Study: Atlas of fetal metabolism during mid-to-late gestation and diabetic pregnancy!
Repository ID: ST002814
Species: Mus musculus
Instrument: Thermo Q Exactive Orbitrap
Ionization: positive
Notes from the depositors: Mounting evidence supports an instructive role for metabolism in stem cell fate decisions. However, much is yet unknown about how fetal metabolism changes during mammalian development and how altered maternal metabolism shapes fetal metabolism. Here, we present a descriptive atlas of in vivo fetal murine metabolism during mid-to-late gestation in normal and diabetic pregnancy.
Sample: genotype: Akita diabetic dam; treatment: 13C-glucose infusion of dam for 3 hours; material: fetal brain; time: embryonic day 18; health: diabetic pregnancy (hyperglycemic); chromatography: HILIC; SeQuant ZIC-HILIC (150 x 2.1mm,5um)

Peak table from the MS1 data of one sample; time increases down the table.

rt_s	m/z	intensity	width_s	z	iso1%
393	169.133	1.8e4	22	-	-
393	299.304	1.7e4	41	-	-
393	218.101	1.5e4	16	-	-
396	225.071	1.3e5	29	-	-
396	350.100	7.4e4	22	-	-
396	332.073	6.0e4	29	-	-
396	192.065	5.1e4	19	-	-
396	210.060	4.2e4	19	-	-
396	165.075	2.5e4	25	-	-
396	274.174	1.8e4	16	-	-
396	452.319	1.6e4	32	-	-
400	241.128	1.9e5	22	-	-
400	440.203	1.4e5	72	-	-
400	283.120	7.4e4	19	-	-
400	184.089	3.6e4	22	-	-
400	382.198	3.4e4	35	-	-
400	256.120	3.0e4	16	-	-
400	257.123	3.0e4	25	-	-
400	206.132	2.4e4	13	-	-
400	229.129	2.3e4	16	-	-
400	190.049	2.2e4	38	-	-
400	487.210	1.8e4	13	-	-
400	214.031	1.6e4	16	-	-
403	204.097	1.4e5	25	-	-
403	252.106	1.4e5	25	-	-
403	208.077	1.3e5	19	-	-
403	288.137	1.2e5	19	-	-
403	164.029	1.1e5	19	-	-
403	255.116	8.8e4	22	-	-
403	189.106	8.8e4	25	-	-
403	200.112	6.7e4	25	-	-
403	253.110	5.9e4	19	-	-
403	164.066	5.7e4	72	-	-
403	254.113	5.4e4	22	-	-
403	284.123	5.4e4	19	-	-
403	280.108	5.3e4	16	-	-
403	210.084	5.0e4	19	-	-
403	305.102	4.9e4	13	-	-
403	416.154	4.6e4	13	-	-
403	260.170	4.5e4	28	-	-
403	219.096	4.5e4	28	-	-
403	277.088	4.5e4	22	-	-
403	285.127	4.4e4	22	-	-
403	277.099	4.4e4	16	-	-
403	574.091	4.1e4	19	-	-
403	209.081	3.9e4	16	-	-
403	380.189	3.0e4	47	-	-
403	244.047	2.9e4	16	-	-
403	310.119	2.9e4	13	-	-
403	306.105	2.9e4	13	-	-
403	261.137	2.6e4	16	-	-
403	142.086	2.6e4	35	-	-
403	185.092	2.5e4	22	-	-
403	309.040	2.4e4	13	-	-
403	207.107	2.2e4	16	-	-
403	469.157	2.0e4	13	-	-
403	211.847	2.0e4	22	-	-
406	212.083	1.9e5	28	-	-
406	274.090	1.8e5	19	1	21
406	212.086	1.8e5	22	-	-
406	120.100	1.4e5	22	-	-
406	314.083	1.3e5	19	-	-
406	292.101	1.2e5	22	-	-
406	176.127	1.2e5	22	-	-
406	304.099	1.2e5	19	-	-
406	120.083	1.1e5	19	-	-
406	213.084	1.1e5	16	-	-
406	198.042	8.8e4	22	-	-
406	384.148	8.5e4	32	-	-
406	380.149	7.4e4	13	-	-
406	221.041	7.3e4	19	-	-
406	503.206	7.1e4	19	-	-
406	301.141	6.4e4	22	-	-
406	212.108	6.4e4	32	-	-
406	411.159	6.4e4	16	-	-
406	232.042	5.6e4	29	-	-
406	313.122	4.5e4	16	-	-
406	212.135	4.5e4	22	-	-
406	200.102	4.4e4	32	-	-
406	402.188	4.1e4	16	-	-
406	372.082	4.1e4	19	-	-
406	422.104	4.0e4	22	-	-
406	230.026	3.7e4	41	-	-
406	543.180	3.6e4	13	-	-
406	186.123	3.4e4	25	-	-
406	345.167	3.2e4	19	-	-
406	396.126	3.1e4	13	-	-
406	487.276	3.1e4	12	-	-
406	268.083	2.7e4	12	-	-
406	155.042	2.7e4	19	-	-
406	227.061	2.5e4	16	-	-
406	359.182	2.3e4	16	-	-
406	429.156	2.0e4	16	-	-
406	317.153	1.5e4	32	-	-
409	219.046	2.0e5	12	-	-
409	429.169	1.8e5	16	1	23
409	233.062	1.8e5	19	1	25
409	358.195	1.5e5	19	1	18
409	174.075	1.3e5	19	-	-
409	290.133	1.3e5	22	-	-
409	181.032	1.0e5	12	-	-
409	302.143	8.6e4	16	-	-
409	236.072	8.5e4	22	-	-
409	346.122	5.6e4	19	-	-
409	441.153	4.8e4	19	-	-
409	245.112	4.1e4	47	-	-
409	324.115	3.7e4	13	-	-
409	196.063	3.2e4	12	-	-
409	311.107	2.9e4	22	-	-
409	208.063	2.7e4	19	-	-
409	432.234	2.6e4	28	-	-
409	401.174	2.1e4	25	-	-
409	212.341	2.0e4	22	-	-
409	760.580	1.9e4	29	-	-
409	213.159	1.5e4	19	-	-
412	121.062	2.0e5	19	-	-
412	302.133	1.9e5	19	-	-
412	189.086	1.7e5	22	1	18
412	212.105	1.7e5	35	-	-
412	120.074	1.5e5	16	-	-
412	279.046	1.4e5	12	-	-
412	212.104	1.2e5	133	-	-
412	120.029	1.2e5	22	-	-
412	120.071	9.9e4	19	-	-
412	271.139	8.1e4	16	-	-
412	148.060	7.9e4	22	-	-
412	401.212	7.5e4	19	-	-
412	120.058	7.0e4	22	-	-
412	212.012	6.4e4	35	-	-
412	474.159	5.4e4	12	-	-
412	187.107	5.1e4	22	-	-
412	228.107	4.6e4	50	-	-
412	239.122	4.3e4	12	-	-
412	250.084	3.6e4	16	-	-
412	294.117	3.4e4	19	-	-
412	231.096	3.2e4	22	-	-
412	191.109	2.7e4	35	-	-
412	439.208	2.6e4	12	-	-
412	330.137	2.6e4	12	-	-
412	230.077	2.5e4	13	-	-
412	212.068	2.5e4	28	-	-
412	210.096	2.5e4	35	-	-
412	230.114	2.4e4	41	-	-
415	212.129	1.7e5	19	-	-
415	188.102	1.6e5	25	-	-
415	523.045	1.6e5	21	-	-
415	120.056	1.4e5	16	-	-
415	270.135	1.0e5	16	-	-
415	120.072	7.5e4	19	-	-
415	212.111	7.3e4	19	-	-
415	146.164	6.4e4	76	-	-
415	203.102	5.6e4	13	-	-
415	308.089	4.1e4	35	-	-
415	128.070	2.2e4	25	-	-
418	745.135	1.8e5	9	-	-
418	219.133	1.5e5	18	-	-
418	223.080	1.5e5	18	-	-
418	773.073	1.4e5	12	-	-
418	870.149	1.2e5	12	-	-
418	284.079	9.6e4	12	-	-
418	328.112	8.4e4	12	-	-
418	233.112	8.3e4	15	-	-
418	212.117	7.0e4	19	-	-
418	370.093	4.9e4	15	-	-
418	240.106	4.4e4	19	-	-
418	141.113	2.4e4	50	-	-
418	83.061	1.8e4	19	-	-
422	309.127	2.0e5	30	-	-
422	247.139	1.5e5	18	-	-
422	280.090	1.4e5	15	-	-
422	469.195	9.0e4	15	-	-
422	86.060	9.0e4	34	-	-
422	98.983	9.0e4	12	-	-
422	385.152	7.0e4	12	-	-
422	337.108	4.4e4	12	-	-
422	229.084	3.5e4	12	-	-
425	283.108	2.0e5	15	-	-
425	126.031	1.9e5	12	-	-
425	361.085	1.9e5	12	-	-
425	315.147	1.0e5	15	-	-
427	110.007	1.6e5	21	-	-
427	508.136	1.5e5	15	-	-
427	507.105	1.2e5	12	-	-
430	104.107	2.0e5	18	-	-
430	72.055	1.8e5	9	-	-
430	633.150	1.8e5	12	-	-
430	643.103	1.8e5	12	-	-
430	751.091	1.6e5	18	-	-
430	398.031	1.5e5	30	-	-
433	126.041	1.9e5	12	-	-
433	593.120	1.7e5	12	-	-
433	250.995	1.3e5	15	-	-
433	257.997	1.1e5	12	-	-
436	91.286	1.9e5	39	-	-
436	249.154	1.8e5	31	-	-
436	598.097	1.2e5	19	-	-
439	257.090	1.3e5	12	-	-
446	235.041	2.1e5	19	-	-
446	258.075	1.8e5	36	-	-
446	479.137	1.4e5	15	-	-
449	73.790	8.2e4	12	-	-
452	123.055	2.0e5	18	-	-
452	189.122	1.9e5	12	-	-
455	169.057	1.9e5	15	-	-
455	294.147	1.7e5	15	-	-
455	367.148	1.3e5	12	-	-
455	439.158	8.3e4	12	-	-
458	358.162	1.8e5	15	-	-
458	101.071	1.7e5	33	-	-
458	147.123	1.6e5	9	-	-
458	133.097	1.0e5	12	-	-
461	615.171	1.6e5	15	1	59
461	531.133	9.7e4	14	-	-
461	349.115	9.6e4	33	-	-
461	309.128	9.4e4	23	-	-
461	519.176	7.7e4	11	-	-
464	291.083	1.9e5	26	-	-
464	266.122	1.1e5	26	-	-
464	104.076	8.6e4	30	-	-
464	361.181	8.5e4	14	-	-
464	308.151	6.5e4	11	-	-
466	105.067	2.0e5	24	-	-
466	523.144	1.2e5	14	-	-
466	104.099	1.2e5	30	-	-
466	318.167	8.7e4	33	-	-
469	198.052	1.5e5	24	-	-
469	148.039	1.5e5	27	-	-
469	104.065	1.4e5	18	-	-
469	89.070	1.3e5	18	-	-
469	105.062	1.3e5	27	-	-
469	104.085	9.7e4	18	-	-
469	148.054	9.4e4	33	-	-
469	104.055	8.7e4	12	-	-
469	477.158	8.3e4	15	-	-
472	156.041	1.3e5	27	-	-
472	287.135	1.2e5	21	-	-
472	471.138	1.2e5	21	-	-
472	367.063	1.1e5	18	-	-
472	339.141	1.0e5	24	-	-
472	71.073	9.3e4	18	-	-
472	128.070	8.3e4	21	-	-
472	149.043	7.7e4	15	-	-
472	150.046	7.5e4	24	-	-
472	148.012	5.9e4	18	-	-
472	149.066	5.6e4	24	-	-
475	339.106	1.8e5	21	-	-
475	309.086	1.8e5	9	-	-
475	104.062	1.4e5	15	-	-
475	105.085	1.1e5	24	-	-
475	103.058	1.1e5	24	-	-
475	106.089	1.0e5	24	-	-
475	238.044	8.7e4	30	-	-
475	91.783	8.7e4	18	-	-
478	367.162	2.1e5	21	-	-
478	86.096	1.2e5	18	-	-
478	331.068	9.8e4	21	-	-
478	230.139	7.3e4	164	-	-
478	317.153	7.1e4	30	-	-
478	353.106	7.0e4	21	-	-
478	150.060	6.5e4	21	-	-
478	514.134	5.2e4	18	-	-
478	104.106	4.0e4	18	-	-
481	389.119	1.8e5	18	-	-
481	185.050	1.2e5	19	-	-
481	421.109	9.9e4	18	-	-
481	513.137	9.5e4	30	-	-
481	104.064	8.4e4	30	-	-
481	425.042	6.6e4	21	-	-
481	85.048	6.2e4	33	-	-
484	336.138	1.6e5	19	-	-
484	582.208	1.4e5	16	-	-
484	359.119	1.1e5	16	-	-
484	104.078	9.4e4	30	-	-
484	274.067	8.5e4	16	-	-
484	144.065	6.3e4	28	-	-
487	116.034	1.8e5	16	-	-
487	246.078	1.5e5	36	-	-
487	222.028	1.4e5	27	-	-
487	198.084	1.3e5	15	-	-
487	183.871	1.2e5	19	-	-
487	428.176	9.8e4	19	-	-
487	301.125	9.3e4	19	-	-
487	163.079	8.9e4	13	-	-
487	384.113	8.2e4	16	-	-
487	164.091	8.1e4	28	-	-
487	177.052	8.0e4	13	-	-
487	351.197	7.1e4	13	-	-
487	113.071	6.3e4	22	-	-
487	125.071	4.4e4	237	-	-
491	88.039	1.6e5	22	-	-
491	279.117	1.2e5	25	-	-
491	179.112	8.9e4	19	-	-
491	177.099	8.4e4	22	-	-
491	263.048	6.8e4	22	-	-
491	102.128	6.3e4	22	-	-
491	387.189	6.0e4	19	-	-
491	250.092	4.8e4	15	-	-
491	403.156	3.0e4	12	-	-
491	89.043	2.6e4	13	-	-
494	511.094	1.6e5	15	-	-
494	378.068	1.4e5	15	-	-
494	302.062	1.3e5	22	-	-
494	275.051	1.3e5	22	-	-
494	188.175	1.0e5	170	-	-
494	264.046	7.3e4	46	-	-
494	112.050	6.4e4	25	-	-
494	298.095	6.2e4	22	-	-
494	271.102	4.9e4	19	-	-
494	329.147	4.8e4	15	-	-
494	176.041	3.6e4	15	-	-
494	70.065	2.9e4	28	-	-
497	195.002	1.4e5	15	-	-
497	356.085	1.4e5	22	-	-
497	190.046	1.3e5	15	-	-
497	306.057	7.4e4	15	-	-
497	560.076	6.9e4	15	-	-
497	270.099	5.7e4	15	-	-
497	198.012	4.2e4	12	-	-
497	284.051	4.1e4	18	-	-
497	308.064	3.8e4	15	-	-
497	237.195	3.5e4	134	-	-
497	345.139	2.4e4	15	-	-
497	284.293	1.4e4	50	-	-
500	276.117	1.6e5	25	1	25
500	431.070	1.2e5	18	-	-
500	360.148	1.2e5	37	-	-
500	310.111	1.2e5	21	-	-
500	191.163	6.1e4	141	-	-
500	365.104	4.4e4	15	-	-
500	164.055	3.9e4	21	-	-
500	359.095	3.4e4	12	-	-
500	193.057	3.2e4	15	-	-
500	166.107	3.1e4	145	-	-
500	306.091	2.9e4	21	-	-
500	156.082	2.8e4	47	-	-
500	248.052	2.5e4	15	-	-
503	395.107	1.0e5	22	-	-
503	205.081	7.6e4	22	-	-
503	119.089	5.2e4	871	-	-
503	347.023	4.7e4	12	-	-
503	442.183	4.1e4	19	-	-
503	212.052	3.2e4	31	-	-
503	519.124	3.0e4	15	-	-
503	216.013	2.9e4	12	-	-
503	384.055	2.7e4	12	-	-
503	306.074	2.2e4	15	-	-
503	180.044	2.0e4	40	-	-
506	342.068	1.6e5	19	-	-
506	630.068	9.4e4	16	-	-
506	423.076	8.6e4	12	-	-
506	124.087	8.2e4	227	-	-
506	234.024	7.6e4	12	-	-
506	260.052	6.9e4	22	-	-
506	519.176	6.8e4	47	-	-
506	819.121	6.0e4	12	-	-
506	172.071	5.5e4	19	-	-
506	508.106	4.6e4	12	-	-
506	340.026	3.7e4	28	-	-
506	332.155	3.3e4	16	-	-
509	423.129	1.4e5	12	-	-
509	611.096	1.4e5	19	1	52
509	450.016	1.3e5	16	-	-
509	639.069	1.2e5	12	-	-
509	255.063	7.8e4	19	-	-
509	614.106	6.2e4	19	-	-
509	628.122	4.8e4	16	1	42
509	422.034	4.5e4	16	-	-
509	213.039	4.0e4	16	-	-
509	138.054	3.9e4	19	-	-
509	380.189	3.3e4	245	-	-
509	506.011	3.0e4	16	-	-
509	101.071	2.4e4	210	-	-
509	157.096	2.4e4	125	-	-
509	288.117	2.4e4	31	-	-
509	280.101	2.3e4	19	-	-
509	319.123	2.2e4	16	-	-
509	168.065	1.8e4	12	-	-
509	174.086	1.5e4	19	-	-
509	201.111	1.3e4	25	-	-
512	615.151	1.6e5	19	1	28
512	491.030	1.5e5	22	1	28
512	180.086	1.4e5	19	-	-
512	146.026	1.3e5	25	1	14
512	348.068	1.3e5	56	1	14
512	855.062	9.7e4	12	-	-
512	432.048	5.3e4	19	-	-
512	433.051	4.6e4	19	-	-
512	468.014	3.7e4	22	-	-
512	257.041	3.0e4	12	-	-
512	450.003	2.8e4	19	-	-
512	277.138	2.7e4	12	-	-
515	212.059	1.6e5	31	-	-
515	749.104	1.5e5	19	1	32
515	212.125	1.4e5	19	-	-
515	262.102	1.1e5	28	1	20
515	175.082	7.0e4	22	-	-
515	148.033	5.4e4	25	-	-
515	466.060	4.6e4	15	-	-
515	732.049	3.4e4	19	-	-
515	248.169	2.8e4	131	-	-
